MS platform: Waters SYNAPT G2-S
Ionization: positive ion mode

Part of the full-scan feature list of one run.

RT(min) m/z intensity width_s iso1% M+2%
14.29 616.502 5.5e2 9 - -
14.29 493.386 5.4e2 2 - -
14.30 913.716 5.7e2 3 47 -
14.30 780.672 5.6e2 3 - -
14.30 785.595 5.3e2 2 - -
14.30 943.722 5.5e2 11 - -
14.30 522.596 7.9e2 12 - -
14.30 956.739 7.1e2 9 - -
14.31 926.698 5.9e2 5 - -
14.32 927.722 6.6e2 7 - -
14.32 817.584 5.8e2 3 - -
14.32 929.737 1.3e3 2 - -
14.34 927.702 9.3e2 1 - -
14.34 913.742 8.6e2 5 50 -
14.34 633.637 5.8e2 5 - -
14.34 771.609 6.1e2 3 - -
14.35 942.702 5.2e2 6 - -
14.36 883.697 8.2e2 6 - -
14.36 925.702 7.5e2 8 55 -
14.36 430.388 8.8e2 5 - -
14.36 766.655 7.0e2 8 51 -
14.36 591.500 5.2e2 3 - -
14.37 928.707 6.7e2 7 - -
14.37 600.513 5.7e2 3 56 -
14.37 912.734 9.2e2 6 - -
14.40 473.404 5.6e2 3 - -
14.41 785.588 5.1e2 4 - -
14.43 688.157 5.2e2 9 - -
14.43 925.689 8.4e2 2 58 -
14.44 927.701 7.9e2 8 - -
14.44 928.717 6.2e2 5 70 -
14.46 161.060 1.2e3 3 - -
14.46 909.716 9.9e2 3 - -
14.49 381.252 6.1e2 3 - -
14.49 98.976 4.1e3 7 - -
14.49 365.277 8.3e2 3 - -
14.49 140.002 6.6e2 7 - -
14.50 672.523 5.2e2 2 - -
14.50 262.981 5.1e2 6 - -
14.50 256.965 7.4e2 5 - -
